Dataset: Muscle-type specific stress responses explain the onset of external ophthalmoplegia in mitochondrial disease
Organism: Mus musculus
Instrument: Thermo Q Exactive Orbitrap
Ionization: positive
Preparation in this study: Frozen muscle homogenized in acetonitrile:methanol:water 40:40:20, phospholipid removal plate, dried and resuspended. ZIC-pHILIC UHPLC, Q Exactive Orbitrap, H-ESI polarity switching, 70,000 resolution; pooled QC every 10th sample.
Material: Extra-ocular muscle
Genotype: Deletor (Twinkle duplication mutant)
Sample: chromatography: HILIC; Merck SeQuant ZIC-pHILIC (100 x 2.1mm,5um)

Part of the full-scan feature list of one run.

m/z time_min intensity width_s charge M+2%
62.060 15.14 5.4e6 6 - -
104.107 15.20 2.5e7 5 - -
74.096 15.24 1.3e7 11 - -
118.086 15.26 1.4e7 43 - -
62.060 15.26 5.8e6 18 1 -
104.107 15.32 6.4e7 5 - -
104.107 15.45 9.4e7 15 1 -
105.110 15.47 5.1e6 13 1 -
114.066 15.47 2.4e6 68 - -
118.086 15.57 1.5e7 18 - -
74.096 15.61 1.7e7 14 - -
104.107 15.71 3.6e7 9 - -
118.086 15.71 1.5e7 14 1 -
74.096 15.79 1.6e7 12 1 -
114.066 15.85 2.4e6 56 - -
74.096 15.89 1.6e7 21 - -
118.086 15.95 1.4e7 18 - -
246.181 16.30 5.1e6 15 1 1
147.113 16.32 1.5e7 14 1 -
118.086 16.32 1.5e7 17 1 -
130.086 16.32 3.3e6 14 1 -
74.096 16.46 1.1e7 8 - -
112.087 16.46 3.0e6 11 - -
112.087 16.54 5.2e6 5 - -
74.096 16.64 1.3e7 12 1 -
74.096 16.68 1.0e7 6 - -
74.096 16.86 1.3e7 18 - -
118.086 16.98 1.5e7 52 - -
74.096 16.98 1.2e7 14 - -
112.087 16.98 1.0e7 47 1 -
114.066 16.98 2.3e6 99 - -
175.119 17.04 3.3e7 19 1 -
74.096 17.16 9.9e6 5 - -
74.096 17.21 1.1e7 5 - -
112.087 17.43 7.5e6 15 - -
118.086 17.57 1.3e7 14 - -
74.097 17.57 1.2e7 15 - -
118.086 17.71 1.3e7 43 1 -
74.096 17.71 1.1e7 17 - -
74.096 17.95 1.0e7 14 - -
74.096 18.27 1.1e7 17 - -
74.097 18.37 8.4e6 5 1 -
118.086 18.44 1.3e7 54 - -
74.096 18.44 1.2e7 11 - -
112.087 18.44 3.8e6 47 - -
74.096 18.60 1.1e7 8 - -
74.096 18.70 9.7e6 4 - -
74.096 18.94 1.1e7 18 - -
74.096 19.06 1.1e7 11 - -
74.096 19.14 1.1e7 7 - -
118.086 19.48 1.2e7 29 - -
74.096 19.50 1.1e7 11 - -
74.096 19.56 9.9e6 7 - -
74.096 19.66 1.1e7 7 - -
212.095 19.82 1.9e7 182 1 8
194.085 19.82 2.7e6 192 1 5
74.096 19.94 1.1e7 6 - -
74.096 19.98 9.8e6 10 - -
74.096 20.10 1.1e7 26 - -
118.086 20.35 1.1e7 29 - -
74.096 20.47 1.0e7 11 - -
74.096 20.71 1.2e7 15 - -
118.086 20.77 1.2e7 18 - -
74.096 20.87 1.1e7 13 - -
118.086 20.95 9.6e6 6 - -
132.077 21.03 2.8e6 5 - -
74.096 21.09 1.1e7 7 - -
74.096 21.15 1.3e7 12 - -
327.008 21.23 2.6e6 20 1 91
74.096 21.55 7.4e6 8 - -
74.096 21.61 8.8e6 16 - -
118.086 21.65 5.1e6 27 - -
83.060 21.65 2.4e6 31 - -
74.096 21.80 8.6e6 10 - -
114.066 21.80 2.6e6 47 - -
74.096 21.92 8.3e6 12 - -
83.060 21.92 2.6e6 12 - -
74.097 22.08 6.0e6 6 - -
83.060 22.08 2.5e6 11 - -
74.096 22.32 5.8e6 14 - -
83.060 22.32 2.8e6 16 - -
83.060 22.44 2.4e6 5 - -
114.066 22.50 2.1e6 13 - -
118.086 22.52 3.0e6 8 - -
83.060 22.60 3.1e6 10 - -
74.096 22.62 5.2e6 11 - -
118.086 22.62 3.1e6 11 - -
114.066 22.62 2.2e6 10 - -
118.086 22.76 2.6e6 25 - -
74.096 22.78 4.2e6 6 - -
83.060 22.84 2.2e6 5 - -
74.096 23.08 4.7e6 29 - -
74.096 23.18 4.7e6 31 - -
118.086 23.18 2.4e6 36 - -
83.060 23.20 2.7e6 8 - -
83.060 23.36 3.0e6 10 - -
74.096 23.48 3.9e6 5 - -
83.060 23.68 3.5e6 18 - -
